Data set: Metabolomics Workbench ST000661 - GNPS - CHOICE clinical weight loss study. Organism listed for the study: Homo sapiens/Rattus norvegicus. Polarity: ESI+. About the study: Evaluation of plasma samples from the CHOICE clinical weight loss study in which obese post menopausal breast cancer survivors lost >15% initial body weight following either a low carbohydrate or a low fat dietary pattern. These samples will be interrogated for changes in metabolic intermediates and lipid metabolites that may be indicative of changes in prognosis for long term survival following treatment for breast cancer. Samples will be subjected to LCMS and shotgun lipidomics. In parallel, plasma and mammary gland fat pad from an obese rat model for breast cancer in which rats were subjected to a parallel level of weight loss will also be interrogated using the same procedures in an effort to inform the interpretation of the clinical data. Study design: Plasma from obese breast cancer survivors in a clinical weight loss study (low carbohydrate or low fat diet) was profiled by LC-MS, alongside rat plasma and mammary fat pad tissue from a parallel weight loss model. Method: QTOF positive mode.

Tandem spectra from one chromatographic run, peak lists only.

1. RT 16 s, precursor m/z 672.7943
73.030 ... 14, 87.045 ... 17, 89.061 ... 61, 124.081 ... 16, 133.086 ... 100,
146.094 ... 13, 155.098 ... 12, 156.102 ... 15, 177.112 ... 77, 199.125 ... 13,
221.138 ... 38, 265.164 ... 18, 267.171 ... 37, 309.190 ... 14

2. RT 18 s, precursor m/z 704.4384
73.030 ... 14, 87.046 ... 16, 89.061 ... 60, 124.081 ... 16, 133.086 ... 100,
146.094 ... 14, 156.102 ... 12, 177.112 ... 75, 199.125 ... 14, 221.138 ... 40,
265.165 ... 17, 267.171 ... 35, 309.191 ... 12, 704.443 ... 28

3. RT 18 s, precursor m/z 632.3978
87.045 ... 19, 89.061 ... 64, 124.081 ... 21, 133.086 ... 100, 155.100 ... 15,
177.112 ... 77, 221.139 ... 31, 243.154 ... 15, 265.166 ... 17, 267.173 ... 18,
309.192 ... 19, 353.218 ... 15, 628.790 ... 13, 632.400 ... 27

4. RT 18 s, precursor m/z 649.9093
87.046 ... 18, 89.061 ... 53, 124.081 ... 17, 133.086 ... 100, 175.097 ... 11,
177.112 ... 60, 199.125 ... 14, 221.138 ... 30, 243.154 ... 13, 265.164 ... 15,
309.191 ... 12, 647.266 ... 14, 647.411 ... 14, 649.909 ... 36

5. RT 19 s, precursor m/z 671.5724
73.030 ... 12, 87.046 ... 21, 89.061 ... 52, 124.081 ... 19, 133.086 ... 100,
177.113 ... 63, 221.139 ... 32, 265.164 ... 15, 267.172 ... 35, 327.202 ... 12,
415.248 ... 12, 635.384 ... 12, 669.135 ... 13, 671.570 ... 16

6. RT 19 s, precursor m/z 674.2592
73.031 ... 12, 87.046 ... 16, 89.061 ... 55, 124.082 ... 15, 133.086 ... 100,
177.111 ... 68, 221.139 ... 32, 265.164 ... 16, 267.168 ... 23, 353.221 ... 11,
670.622 ... 21, 671.262 ... 18, 671.423 ... 15, 674.261 ... 52

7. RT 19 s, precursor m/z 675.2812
89.060 ... 71, 124.080 ... 19, 133.085 ... 100, 146.093 ... 17, 175.098 ... 15,
177.112 ... 84, 221.138 ... 43, 265.162 ... 21, 267.170 ... 26, 371.229 ... 17,
415.251 ... 15, 669.414 ... 16, 672.569 ... 21, 675.281 ... 39

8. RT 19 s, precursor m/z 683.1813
73.032 ... 13, 87.046 ... 13, 89.061 ... 56, 133.086 ... 88, 177.113 ... 62,
199.125 ... 12, 221.139 ... 28, 265.163 ... 13, 267.170 ... 18, 353.223 ... 12,
678.676 ... 32, 678.928 ... 22, 679.422 ... 19, 683.184 ... 100

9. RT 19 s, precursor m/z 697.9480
87.046 ... 16, 89.062 ... 55, 133.086 ... 100, 156.102 ... 18, 175.096 ... 13,
177.112 ... 63, 199.126 ... 15, 221.139 ... 38, 267.170 ... 27, 353.211 ... 14,
693.425 ... 15, 694.777 ... 16, 695.688 ... 13, 695.814 ... 15

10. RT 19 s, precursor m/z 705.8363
87.045 ... 16, 89.061 ... 74, 124.081 ... 24, 133.086 ... 100, 155.100 ... 17,
177.112 ... 90, 199.126 ... 20, 221.137 ... 48, 265.162 ... 23, 267.172 ... 40,
309.192 ... 25, 547.338 ... 19, 701.441 ... 31, 703.766 ... 15

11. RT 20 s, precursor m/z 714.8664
73.031 ... 11, 87.046 ... 12, 89.060 ... 54, 124.081 ... 13, 133.086 ... 100,
134.089 ... 11, 177.112 ... 59, 221.138 ... 32, 267.170 ... 37, 268.171 ... 11,
295.701 ... 11, 353.214 ... 13, 709.109 ... 30, 712.527 ... 13

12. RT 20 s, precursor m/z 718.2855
73.034 ... 12, 89.061 ... 53, 131.072 ... 13, 133.086 ... 100, 177.111 ... 64,
199.124 ... 16, 221.138 ... 32, 243.151 ... 12, 267.171 ... 35, 309.191 ... 15,
459.283 ... 13, 714.845 ... 13, 715.447 ... 17, 718.289 ... 92

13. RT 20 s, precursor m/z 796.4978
87.046 ... 5, 89.061 ... 9, 102.072 ... 4, 133.086 ... 21, 177.113 ... 13,
221.141 ... 10, 265.163 ... 9, 267.170 ... 6, 415.257 ... 5, 680.426 ... 4,
793.101 ... 4, 793.964 ... 4, 794.239 ... 4, 796.499 ... 100

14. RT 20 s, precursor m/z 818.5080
89.062 ... 16, 133.085 ... 32, 155.100 ... 8, 177.112 ... 26, 221.139 ... 14,
267.169 ... 23, 415.246 ... 8, 784.493 ... 8, 801.313 ... 9, 812.522 ... 8,
814.909 ... 8, 815.938 ... 12, 816.679 ... 7, 818.515 ... 100

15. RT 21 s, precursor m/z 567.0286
87.045 ... 5, 89.062 ... 21, 124.081 ... 5, 133.086 ... 36, 177.112 ... 18,
221.141 ... 12, 243.152 ... 5, 309.190 ... 10, 353.215 ... 6, 555.675 ... 9,
561.352 ... 39, 562.609 ... 8, 565.235 ... 6, 567.028 ... 100

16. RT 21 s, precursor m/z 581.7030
87.044 ... 4, 89.062 ... 17, 133.086 ... 26, 155.098 ... 3, 177.111 ... 18,
199.125 ... 5, 221.139 ... 11, 243.152 ... 3, 265.163 ... 5, 397.247 ... 3,
564.350 ... 5, 570.355 ... 7, 576.030 ... 36, 581.703 ... 100

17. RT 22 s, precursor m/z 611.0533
89.061 ... 15, 133.086 ... 24, 155.098 ... 6, 177.112 ... 19, 199.126 ... 5,
221.139 ... 11, 265.163 ... 6, 267.174 ... 5, 309.191 ... 4, 353.216 ... 4,
599.704 ... 7, 605.380 ... 28, 606.633 ... 4, 611.056 ... 100

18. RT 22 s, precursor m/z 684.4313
89.061 ... 17, 133.086 ... 30, 155.070 ... 20, 173.080 ... 22, 177.113 ... 26,
217.107 ... 33, 221.137 ... 13, 389.182 ... 27, 433.207 ... 91, 605.282 ... 23,
649.307 ... 92, 667.319 ... 37, 678.759 ... 16, 684.434 ... 100

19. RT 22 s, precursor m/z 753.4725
89.062 ... 3, 131.071 ... 1, 133.086 ... 8, 177.111 ... 6, 221.138 ... 3,
267.173 ... 2, 419.221 ... 1, 744.962 ... 12, 749.461 ... 1, 750.788 ... 1,
750.879 ... 1, 751.067 ... 2, 751.093 ... 1, 753.474 ... 100

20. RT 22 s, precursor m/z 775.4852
89.062 ... 3, 133.086 ... 7, 177.113 ... 4, 221.139 ... 3, 265.166 ... 2,
353.215 ... 1, 389.183 ... 1, 397.243 ... 1, 564.359 ... 1, 758.448 ... 2,
766.973 ... 11, 772.998 ... 1, 773.034 ... 2, 775.488 ... 100

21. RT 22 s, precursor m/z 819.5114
89.062 ... 3, 131.070 ... 1, 133.087 ... 5, 177.112 ... 4, 221.139 ... 2,
265.166 ... 1, 309.191 ... 1, 353.221 ... 1, 657.378 ... 1, 802.480 ... 1,
811.000 ... 11, 816.900 ... 1, 816.938 ... 1, 819.515 ... 100

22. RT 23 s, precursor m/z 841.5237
89.062 ... 2, 133.086 ... 6, 177.112 ... 4, 221.140 ... 2, 265.162 ... 1,
267.168 ... 2, 397.247 ... 2, 788.380 ... 2, 833.011 ... 8, 833.471 ... 1,
835.856 ... 1, 838.831 ... 3, 838.876 ... 1, 841.527 ... 100

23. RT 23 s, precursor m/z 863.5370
89.062 ... 3, 133.086 ... 7, 177.113 ... 4, 221.139 ... 3, 265.164 ... 2,
267.171 ... 2, 309.189 ... 2, 485.303 ... 1, 810.358 ... 3, 841.395 ... 2,
855.023 ... 10, 859.882 ... 2, 860.818 ... 2, 863.538 ... 100

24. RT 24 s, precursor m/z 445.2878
112.897 ... 9, 136.939 ... 28, 166.949 ... 100, 177.122 ... 16, 198.956 ... 9,
218.943 ... 17, 221.138 ... 9, 249.031 ... 44, 265.029 ... 10, 346.936 ... 46,
346.961 ... 12, 347.008 ... 25, 347.073 ... 23, 396.149 ... 16

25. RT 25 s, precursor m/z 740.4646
89.062 ... 5, 177.112 ... 13, 542.707 ... 6, 642.320 ... 11, 642.353 ... 7,
707.704 ... 5, 715.862 ... 7, 717.363 ... 39, 723.439 ... 24, 737.784 ... 5,
738.012 ... 13, 738.169 ... 7, 738.568 ... 9, 740.460 ... 100

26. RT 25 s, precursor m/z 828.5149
234.916 ... 8, 730.373 ... 32, 761.391 ... 25, 783.004 ... 7, 795.762 ... 9,
798.274 ... 7, 803.668 ... 13, 803.925 ... 10, 808.827 ... 9, 811.489 ... 14,
811.510 ... 13, 814.292 ... 7, 826.206 ... 7, 828.513 ... 100

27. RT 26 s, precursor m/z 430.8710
136.940 ... 92, 234.917 ... 100, 332.894 ... 68, 430.870 ... 7

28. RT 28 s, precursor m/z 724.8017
133.086 ... 5, 136.940 ... 24, 176.873 ... 4, 234.916 ... 54, 236.916 ... 4,
316.925 ... 3, 332.895 ... 83, 430.873 ... 26, 430.995 ... 10, 528.770 ... 5,
528.851 ... 100, 626.829 ... 92, 681.771 ... 5, 724.808 ... 34

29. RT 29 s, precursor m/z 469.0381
94.941 ... 2, 112.100 ... 6, 176.874 ... 5, 270.952 ... 8, 272.948 ... 7,
326.919 ... 3, 359.069 ... 16, 370.859 ... 3, 370.924 ... 7, 370.955 ... 5,
371.094 ... 8, 371.108 ... 25, 452.160 ... 2, 469.038 ... 100

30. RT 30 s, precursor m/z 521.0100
130.047 ... 2, 132.057 ... 10, 166.951 ... 2, 172.973 ... 2, 176.875 ... 3,
203.096 ... 7, 340.006 ... 3, 411.037 ... 5, 411.059 ... 3, 422.906 ... 4,
449.973 ... 31, 449.994 ... 2, 476.944 ... 2, 521.010 ... 100
